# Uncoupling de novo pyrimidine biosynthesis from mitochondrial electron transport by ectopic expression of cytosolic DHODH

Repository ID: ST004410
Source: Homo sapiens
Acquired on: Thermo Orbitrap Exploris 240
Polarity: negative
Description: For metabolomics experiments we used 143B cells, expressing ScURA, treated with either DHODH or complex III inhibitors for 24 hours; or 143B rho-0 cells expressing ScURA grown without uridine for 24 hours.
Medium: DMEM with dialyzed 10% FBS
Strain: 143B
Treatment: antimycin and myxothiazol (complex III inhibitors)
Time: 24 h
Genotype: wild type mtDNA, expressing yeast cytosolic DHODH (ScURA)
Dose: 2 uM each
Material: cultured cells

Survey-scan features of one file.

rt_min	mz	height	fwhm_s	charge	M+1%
9.78	196.939	1.8e5	7	-	-
9.78	63.809	1.3e5	8	-	-
9.80	588.075	3.3e5	13	-	-
9.80	115.004	2.1e5	17	-	-
9.81	261.073	3.4e5	7	-	-
9.81	294.915	2.3e5	13	-	-
9.83	257.240	4.5e5	10	-	-
9.86	247.057	7.4e5	9	-	-
9.86	229.047	3.0e5	9	-	-
9.88	138.971	1.2e6	10	-	-
9.88	111.009	9.9e5	11	-	-
9.88	228.051	8.7e5	8	-	-
9.88	101.024	5.1e5	21	-	-
9.88	88.988	3.9e5	18	-	-
9.89	602.921	6.3e5	8	-	-
9.89	624.902	2.9e5	5	-	-
9.89	213.186	2.3e5	7	-	-
9.89	213.150	1.9e5	17	-	-
9.91	538.881	2.9e5	9	-	-
9.92	504.943	6.9e5	15	-	-
9.92	82.030	1.7e5	11	-	-
9.94	402.994	5.5e5	8	-	-
9.94	288.987	4.4e5	10	-	-
9.94	472.976	4.2e5	13	-	-
9.94	184.961	3.0e5	57	-	-
9.94	296.999	2.8e5	12	-	-
9.94	185.155	2.0e5	40	-	-
9.95	504.930	5.5e5	12	-	-
9.95	98.956	4.4e5	9	-	-
9.95	196.885	3.3e5	11	-	-
9.95	199.134	2.7e5	8	-	-
9.95	539.878	2.0e5	6	-	-
9.97	196.923	1.3e6	7	-	-
9.97	216.909	8.9e5	7	-	-
9.97	602.909	5.3e5	7	-	-
9.97	251.962	2.5e5	9	-	-
9.97	196.932	2.4e5	6	-	-
9.97	61.006	1.6e5	15	-	-
9.98	173.009	1.5e6	10	-	-
9.98	758.985	2.6e5	7	-	-
9.98	195.927	2.5e5	5	-	-
9.98	255.224	2.4e5	26	-	-
9.98	331.000	1.2e5	7	-	-
10.00	272.924	4.1e5	15	-	-
10.00	85.030	3.2e5	30	-	-
10.00	370.968	3.2e5	7	-	-
10.00	539.984	2.7e5	7	-	-
10.00	281.161	2.6e5	7	-	-
10.00	394.966	2.1e5	7	-	-
10.00	118.992	1.4e5	7	-	-
10.00	430.993	1.3e5	10	-	-
10.02	129.019	5.2e5	10	-	-
10.03	216.919	3.7e5	17	-	-
10.05	194.937	9.0e5	13	-	-
10.05	174.937	2.8e5	13	-	-
10.05	372.993	1.7e5	16	-	-
10.05	187.098	1.7e5	9	-	-
10.05	270.216	1.5e5	8	-	-
10.05	131.035	1.4e5	9	-	-
10.08	463.999	3.2e5	8	-	-
10.08	87.045	1.7e5	15	-	-
10.08	199.000	1.6e5	15	-	-
10.09	196.938	1.9e5	9	-	-
10.11	178.884	1.6e5	8	-	-
10.13	171.139	4.8e5	22	-	-
10.13	374.942	2.4e5	13	-	-
10.13	169.087	1.3e5	9	-	-
10.14	197.895	2.3e5	16	-	-
10.14	360.970	1.5e5	6	-	-
10.16	338.988	1.2e6	13	-	-
10.16	285.271	2.5e5	51	-	-
10.17	604.070	8.3e5	10	1	26
10.17	226.864	4.6e5	11	-	-
10.19	60.999	6.4e5	6	-	-
10.19	503.959	4.3e5	12	-	-
10.19	251.470	3.1e5	11	-	-
10.19	102.056	2.8e5	8	-	-
10.20	579.955	3.0e5	6	-	-
10.20	274.872	2.0e5	8	-	-
10.24	601.936	3.2e5	8	-	-
10.24	402.010	1.6e5	9	-	-
10.25	61.000	6.4e5	10	-	-
10.25	61.004	1.7e5	18	-	-
10.27	264.952	3.5e5	29	-	-
10.27	199.134	1.7e5	20	-	-
10.30	304.079	2.9e5	7	-	-
10.30	136.962	1.6e5	8	-	-
10.30	254.913	1.3e5	9	-	-
10.31	368.999	3.0e5	13	-	-
10.31	103.999	1.6e5	16	-	-
10.36	241.217	3.8e5	9	-	-
10.38	226.862	5.3e5	84	-	-
10.38	224.916	2.7e5	17	-	-
10.39	173.009	3.8e5	8	-	-
10.39	199.098	1.5e5	8	-	-
10.42	237.124	5.6e5	35	-	-
10.44	216.928	3.9e5	19	-	-
10.44	271.228	2.4e5	15	-	-
10.44	306.077	2.3e5	34	-	-
10.44	89.043	1.7e5	25	-	-
10.47	213.150	2.5e5	11	-	-
10.47	399.009	1.5e5	9	-	-
10.49	60.986	7.6e5	7	-	-
10.49	60.999	4.6e5	7	-	-
10.49	60.981	2.7e5	39	-	-
10.49	255.224	2.4e5	9	-	-
10.49	87.045	2.2e5	35	-	-
10.49	61.004	2.0e5	13	-	-
10.49	174.947	1.9e5	13	-	-
10.50	80.965	4.6e5	33	-	-
10.53	118.952	3.3e5	8	-	-
10.53	281.160	1.6e5	14	-	-
10.55	194.946	1.5e6	4	-	-
10.55	78.959	1.3e6	4	-	-
10.55	197.895	1.2e6	8	-	-
10.55	176.936	6.4e5	4	-	-
10.55	274.872	3.3e5	21	-	-
10.55	185.082	1.7e5	8	-	-
10.58	522.987	7.4e5	11	-	-
10.58	60.987	6.8e5	4	-	-
10.58	88.004	2.4e5	47	-	-
10.58	663.925	1.8e5	12	-	-
10.58	103.999	1.4e5	7	-	-
10.60	61.005	1.7e5	36	-	-
10.61	195.906	3.7e5	7	-	-
10.61	82.030	2.0e5	4	-	-
10.63	64.337	5.7e5	8	-	-
10.63	698.986	2.9e5	8	-	-
10.64	543.952	5.8e5	12	-	-
10.64	641.942	4.2e5	12	-	-
10.64	577.903	3.5e5	12	-	-
10.64	523.987	2.5e5	6	-	-
10.64	442.016	2.5e5	9	-	-
10.64	619.960	2.3e5	7	-	-
10.64	61.004	2.0e5	22	-	-
10.64	402.994	1.9e5	10	-	-
10.64	60.968	1.7e5	5	-	-
10.64	198.893	1.2e5	8	-	-
10.66	543.965	8.9e5	13	-	-
10.66	166.994	2.0e5	6	-	-
10.66	165.041	1.9e5	28	-	-
10.68	601.009	7.8e5	14	-	-
10.68	622.991	3.1e5	12	-	-
10.68	565.947	2.9e5	12	-	-
10.68	578.901	2.6e5	17	-	-
10.68	274.882	2.6e5	11	-	-
10.69	255.224	2.3e5	15	-	-
10.69	111.009	1.8e5	14	-	-
10.71	565.934	1.8e5	5	-	-
10.72	113.024	2.1e5	6	-	-
10.75	271.228	2.4e5	17	-	-
10.75	285.271	2.1e5	54	-	-
10.75	115.004	2.0e5	18	-	-
10.75	293.176	1.5e5	31	-	-
10.79	199.134	2.1e5	10	-	-
10.80	118.952	2.5e5	20	-	-
10.82	158.944	2.0e5	32	-	-
10.83	316.897	2.6e5	13	-	-
10.83	213.150	1.7e5	13	-	-
10.85	117.929	3.1e5	26	-	-
10.88	163.062	2.8e5	40	-	-
10.88	199.000	2.0e5	22	-	-
10.88	331.000	1.2e5	8	-	-
10.90	157.123	3.0e5	8	-	-
10.91	102.056	2.0e5	18	-	-
10.91	71.014	2.0e5	23	-	-
10.93	88.041	1.9e5	20	-	-
10.93	162.960	1.7e5	13	-	-
10.94	89.043	1.7e5	14	-	-
10.97	87.045	2.0e5	17	-	-
10.97	238.910	1.6e5	8	-	-
10.99	157.087	2.9e5	26	-	-
11.00	61.000	5.0e5	6	-	-
11.00	122.968	1.6e5	11	-	-
11.04	60.986	6.3e5	9	-	-
11.04	338.879	1.6e5	6	-	-
11.05	255.224	2.1e5	7	-	-
11.05	224.916	1.7e5	7	-	-
11.05	192.911	1.6e5	8	-	-
11.07	156.946	3.8e5	22	-	-
11.07	165.041	1.8e5	8	-	-
11.07	88.004	1.3e5	7	-	-
11.10	60.996	7.3e5	6	-	-
11.10	316.897	3.2e5	41	-	-
11.11	199.134	2.6e5	36	-	-
11.13	115.076	1.7e5	8	-	-
11.15	153.067	4.1e5	12	-	-
11.15	199.000	2.4e5	21	-	-
11.16	166.054	5.5e5	72	-	-
11.18	240.051	1.9e5	9	-	-
11.19	192.023	2.0e5	9	-	-
11.21	342.043	3.4e5	8	-	-
11.21	518.008	2.4e5	10	-	-
11.21	306.077	2.3e5	17	-	-
11.21	418.038	1.5e5	7	-	-
11.22	496.026	3.3e5	9	-	-
11.22	115.004	1.6e5	12	-	-
11.25	419.987	3.8e5	7	-	-
11.25	143.071	2.7e5	37	-	-
11.25	272.934	1.7e5	21	-	-
11.29	214.936	1.6e5	7	-	-
11.30	61.005	1.7e5	6	-	-
11.30	85.030	1.7e5	15	-	-
11.30	185.155	1.5e5	26	-	-
11.32	61.000	6.9e5	10	-	-
11.32	153.067	2.2e5	8	-	-
11.32	193.108	1.5e5	8	-	-
11.32	61.005	1.3e5	10	-	-
11.33	226.863	4.9e5	29	-	-
11.35	61.000	4.5e5	4	-	-
11.36	294.915	6.0e5	25	-	-
11.36	82.030	1.8e5	8	-	-
11.36	213.150	1.8e5	22	-	-
11.36	165.041	1.4e5	19	-	-
11.38	60.986	5.0e5	11	-	-
11.38	344.319	2.4e5	17	-	-
11.38	185.082	1.5e5	13	-	-
11.40	343.043	4.9e5	13	-	-
11.40	60.981	2.8e5	24	-	-
11.40	60.969	1.5e5	15	-	-
11.41	239.140	3.1e5	66	-	-
11.43	87.045	2.3e5	20	-	-
11.43	197.895	1.8e5	6	-	-
11.44	195.906	2.6e5	14	-	-
11.44	114.934	2.1e5	7	-	-
11.46	145.098	2.2e5	19	-	-
11.46	90.971	1.8e5	14	-	-
11.46	365.025	1.8e5	12	-	-
11.47	122.968	1.1e5	8	-	-
11.49	101.061	1.4e6	215	-	-
11.49	87.009	3.8e5	10	-	-
11.49	61.001	2.5e5	7	-	-
11.50	492.861	3.0e5	29	-	-
11.50	269.249	2.9e5	12	-	-
11.50	128.997	2.7e5	113	-	-
11.50	171.066	1.9e5	5	-	-
11.50	249.885	1.5e5	11	-	-
11.50	131.035	1.3e5	8	-	-
11.52	416.866	1.9e5	30	-	-
11.54	592.830	2.7e5	10	-	-
11.54	85.029	2.1e5	11	-	-
11.54	184.961	1.9e5	15	-	-
11.55	61.000	7.1e5	9	-	-
11.57	213.186	2.0e5	11	-	-
11.57	407.838	1.9e5	7	-	-
11.58	213.150	1.9e5	15	-	-
11.60	185.155	2.1e5	22	-	-
11.61	196.895	1.3e6	19	-	-
11.61	60.999	6.1e5	8	-	-
11.61	470.879	2.9e5	41	-	-
11.61	199.000	1.8e5	20	-	-
11.61	115.076	1.5e5	8	-	-
11.63	216.854	5.4e5	8	-	-
11.63	100.986	4.3e5	9	-	-
11.64	90.971	2.3e5	8	-	-
11.64	143.071	2.2e5	25	-	-
11.68	60.009	6.3e5	35	-	-
11.68	285.271	2.0e5	37	-	-
11.71	226.862	5.1e5	36	-	-
11.71	196.976	3.5e5	12	-	-
11.71	234.936	2.6e5	14	-	-
11.71	86.975	2.4e5	20	-	-
11.71	165.041	1.9e5	7	-	-
11.72	344.319	3.8e5	15	-	-
11.74	184.961	3.1e5	4	-	-
11.75	746.813	1.3e5	8	-	-
11.77	112.937	6.0e5	10	-	-
11.77	117.929	2.1e5	7	-	-
11.77	89.043	1.4e5	17	-	-
11.79	230.914	2.4e5	18	-	-
11.79	256.240	2.0e5	7	-	-
11.79	258.913	1.4e5	10	-	-
11.80	60.986	7.0e5	7	-	-
11.83	525.032	3.1e5	14	-	-
11.83	547.014	2.2e5	15	-	-
11.83	71.014	1.4e5	17	-	-
11.85	173.104	1.3e6	15	-	-
11.86	371.050	3.3e5	10	-	-
11.86	271.228	2.0e5	12	-	-
11.88	60.986	6.5e5	8	-	-
11.88	61.000	5.7e5	9	-	-
11.91	128.035	1.3e5	8	-	-
11.93	592.830	1.7e5	9	-	-
11.96	96.960	3.0e5	74	-	-
11.96	166.994	1.6e5	22	-	-
11.97	156.946	1.5e6	37	-	-
11.97	185.155	1.8e5	10	-	-
11.97	199.134	1.6e5	16	-	-
11.99	352.924	1.5e5	7	-	-
11.99	270.215	1.4e5	17	-	-
12.00	162.982	2.8e5	47	-	-
12.00	100.986	1.9e5	17	-	-
12.02	60.986	6.7e5	5	-	-
12.03	205.160	1.4e5	7	-	-
12.03	234.936	1.3e5	8	-	-
12.05	82.030	1.7e5	10	-	-
12.07	88.004	1.4e5	5	-	-
12.07	258.913	1.3e5	8	-	-
12.08	255.224	2.4e5	37	-	-
12.08	87.045	2.0e5	36	-	-
12.10	60.009	5.7e5	5	-	-
12.10	68.996	3.7e5	8	-	-
12.10	592.831	1.9e5	9	-	-
12.11	157.123	3.0e5	22	-	-
12.11	372.890	2.4e5	12	-	-
12.13	272.887	2.0e5	9	-	-
12.13	249.885	1.9e5	23	-	-
12.13	394.871	1.7e5	7	-	-
12.18	60.009	6.2e5	16	-	-
12.18	226.864	5.5e5	24	-	-
12.18	89.043	1.9e5	19	-	-
12.19	82.030	1.8e5	12	-	-
12.19	548.854	1.5e5	19	-	-
12.22	352.924	1.9e5	9	-	-
12.24	272.934	4.2e5	63	-	-
12.25	90.971	2.0e5	19	-	-
12.25	229.988	1.4e5	8	-	-
12.28	96.970	1.4e6	102	-	-
12.30	63.809	1.4e5	9	-	-
12.30	283.258	1.4e5	9	-	-
12.32	492.861	2.2e5	10	-	-
12.32	570.836	1.3e5	8	-	-
12.35	272.887	1.9e5	16	-	-
12.35	258.913	1.7e5	14	-	-
12.36	60.999	6.3e5	9	-	-
12.36	592.830	2.9e5	52	-	-
12.36	255.224	2.4e5	22	-	-
12.36	61.006	1.7e5	13	-	-
12.39	227.992	2.6e5	72	-	-
12.39	416.866	2.4e5	34	-	-
12.41	199.134	2.3e5	15	-	-
12.43	285.271	2.1e5	12	-	-
12.46	85.030	2.7e5	65	-	-
12.46	199.000	2.1e5	17	-	-
12.46	428.822	1.6e5	11	-	-
12.52	407.838	2.1e5	21	-	-
12.52	165.041	2.1e5	31	-	-
12.52	271.228	1.9e5	32	-	-
12.52	394.871	1.3e5	4	-	-
12.53	184.961	2.5e5	23	-	-
12.53	121.030	1.0e5	8	-	-
12.55	218.921	2.0e5	24	-	-
12.55	351.923	1.9e5	44	-	-
12.55	258.913	1.9e5	7	-	-
12.55	388.867	1.7e5	17	-	-
12.57	281.161	2.4e5	34	-	-
12.61	60.986	4.4e5	11	-	-
12.61	185.155	1.7e5	33	-	-
12.63	60.968	1.7e5	8	-	-
12.64	80.965	5.5e5	30	-	-
12.64	157.087	2.7e5	138	-	-
12.64	428.822	1.9e5	9	-	-
12.64	213.186	1.4e5	13	-	-
12.66	746.812	3.1e5	13	-	-
12.67	234.923	3.7e5	63	-	-
12.67	216.925	2.4e5	36	-	-
12.69	448.897	1.8e5	10	-	-
12.71	213.150	3.0e5	46	-	-
12.74	60.999	6.2e5	9	-	-
12.78	175.960	3.0e5	17	-	-
12.78	143.071	3.0e5	36	-	-
12.80	564.831	1.7e5	16	-	-
12.80	582.804	1.4e5	16	-	-
12.81	249.885	3.2e5	10	-	-
12.83	157.123	2.8e5	17	-	-
12.83	428.822	1.6e5	10	-	-
12.86	165.041	1.7e5	7	-	-
12.86	213.186	1.5e5	16	-	-
12.89	237.134	3.3e5	35	-	-
12.89	270.216	1.8e5	11	-	-
12.89	293.176	1.6e5	8	-	-
12.91	82.030	1.9e5	17	-	-
12.92	281.161	2.4e5	21	-	-
12.92	100.986	1.7e5	4	-	-
12.92	583.802	1.5e5	8	-	-
12.94	406.840	2.5e5	53	-	-
12.94	285.271	2.5e5	16	-	-
12.94	410.849	1.5e5	8	-	-
12.99	60.999	5.2e5	5	-	-
12.99	388.867	1.9e5	22	-	-
13.02	352.924	3.3e5	60	-	-
13.02	374.878	2.8e5	86	-	-
13.02	184.961	2.1e5	19	-	-
13.02	94.992	1.7e5	6	-	-
13.03	248.887	3.0e5	30	-	-
13.03	102.056	1.8e5	10	-	-
13.05	90.971	1.5e5	23	-	-
13.07	448.897	2.2e5	20	-	-
13.07	407.837	1.8e5	12	-	-
13.08	294.916	2.3e5	59	-	-
13.08	165.041	1.7e5	7	-	-
13.08	394.872	1.5e5	13	-	-
13.10	61.988	1.4e6	85	-	-
13.10	116.929	1.3e6	4	-	-
13.10	100.986	2.2e5	6	-	-
13.10	89.043	1.3e5	7	-	-
13.11	604.785	1.6e5	14	-	-
13.13	344.319	2.3e5	8	-	-
13.14	724.831	5.5e5	69	-	-
13.14	237.134	3.6e5	8	-	-
